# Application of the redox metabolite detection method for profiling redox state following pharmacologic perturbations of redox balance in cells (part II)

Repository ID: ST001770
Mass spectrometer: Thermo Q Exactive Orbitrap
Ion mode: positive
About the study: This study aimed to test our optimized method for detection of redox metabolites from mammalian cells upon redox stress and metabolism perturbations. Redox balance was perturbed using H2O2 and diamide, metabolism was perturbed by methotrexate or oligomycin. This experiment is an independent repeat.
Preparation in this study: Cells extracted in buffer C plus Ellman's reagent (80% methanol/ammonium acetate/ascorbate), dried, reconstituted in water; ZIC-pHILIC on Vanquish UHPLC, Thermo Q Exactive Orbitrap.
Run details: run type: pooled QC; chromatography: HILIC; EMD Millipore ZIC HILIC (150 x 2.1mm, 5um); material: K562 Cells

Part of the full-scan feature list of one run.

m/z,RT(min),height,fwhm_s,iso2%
87.511,1.72,1.6e6,19,-
81.504,1.72,1.1e6,17,-
788.611,1.75,3.1e7,23,10
746.603,1.75,2.0e7,23,12
393.285,1.75,1.5e7,15,3
449.347,1.75,1.3e7,13,-
744.588,1.75,1.1e7,21,-
718.572,1.75,1.1e7,19,-
701.557,1.75,6.8e6,19,-
678.504,1.75,6.4e6,15,-
421.316,1.75,5.1e6,13,-
772.618,1.75,5.0e6,19,-
376.258,1.75,4.7e6,13,-
774.597,1.75,4.4e6,19,-
720.586,1.75,4.4e6,28,-
692.556,1.75,3.8e6,21,-
690.541,1.75,3.1e6,19,-
675.541,1.75,2.1e6,15,-
184.073,1.75,2.0e6,21,-
748.577,1.75,1.6e6,19,-
81.506,1.75,1.5e6,19,-
338.341,1.75,1.4e6,19,-
703.573,1.79,2.3e7,23,10
442.036,1.79,1.3e7,11,8
718.536,1.79,3.5e6,28,-
304.174,1.79,1.7e6,13,-
428.020,1.82,3.7e6,11,-
470.067,1.82,2.9e6,11,-
524.371,1.86,6.7e6,17,-
288.289,1.86,1.9e6,19,-
811.664,1.86,1.4e6,28,-
816.639,1.86,1.2e6,26,-
522.355,1.89,6.4e6,17,-
813.681,1.89,1.7e6,45,-
496.339,1.93,1.2e7,19,5
113.060,1.93,2.4e6,11,-
228.195,1.93,1.5e6,19,-
482.323,1.93,1.2e6,15,-
482.360,1.93,1.2e6,17,-
149.059,1.96,1.6e6,11,-
217.107,1.96,1.3e6,9,-
335.105,2.00,3.7e8,8,4
380.163,2.00,3.6e8,13,4
160.042,2.00,2.3e8,6,5
176.070,2.00,9.3e7,6,-
74.096,2.00,2.6e7,8,-
408.194,2.00,1.8e7,13,4
357.087,2.00,9.9e6,11,-
352.132,2.00,9.8e6,8,-
691.184,2.00,6.0e6,8,-
307.110,2.00,4.0e6,11,-
373.061,2.00,3.7e6,8,-
91.054,2.00,3.2e6,8,-
161.042,2.00,2.1e6,6,-
189.069,2.00,1.9e6,11,-
142.032,2.00,1.3e6,8,-
74.096,2.07,2.9e7,9,-
309.126,2.07,1.9e7,11,5
343.294,2.07,2.9e6,15,-
432.280,2.07,1.3e6,11,-
388.253,2.11,2.1e6,11,-
84.509,2.14,3.0e6,24,-
344.227,2.14,2.4e6,9,-
74.096,2.18,2.8e7,15,-
300.201,2.18,2.4e6,9,-
283.174,2.18,1.4e6,11,-
135.101,2.18,1.3e6,11,-
124.087,2.21,6.7e6,30,-
180.102,2.21,1.3e6,11,-
573.236,2.25,9.2e6,9,-
528.179,2.25,7.2e6,9,-
239.148,2.25,5.4e6,9,-
353.116,2.25,2.2e6,9,-
192.159,2.25,1.7e6,9,-
256.175,2.25,1.2e6,6,-
284.196,2.25,1.2e6,37,-
195.122,2.36,1.0e7,13,-
74.096,2.39,2.6e7,6,-
139.123,2.39,1.8e6,17,-
240.180,2.39,1.7e6,15,-
114.091,2.39,1.1e6,19,-
74.096,2.46,2.2e7,6,-
160.075,2.46,1.6e6,13,-
118.086,2.57,1.3e6,64,-
124.087,2.61,3.9e6,17,-
194.081,2.64,3.7e6,15,-
239.138,2.64,1.6e6,17,-
151.096,2.68,7.7e6,11,-
168.123,2.68,1.9e6,13,-
355.062,2.68,1.5e6,13,-
298.096,2.75,4.1e7,15,4
175.110,2.75,3.8e6,11,-
136.061,2.75,1.3e6,15,-
130.086,2.75,1.1e6,15,-
175.125,2.79,3.4e6,9,-
472.208,2.79,2.1e6,13,-
175.129,2.79,1.9e6,9,-
130.065,2.79,1.3e6,9,-
175.119,2.82,6.5e8,13,-
130.061,2.82,1.3e8,13,-
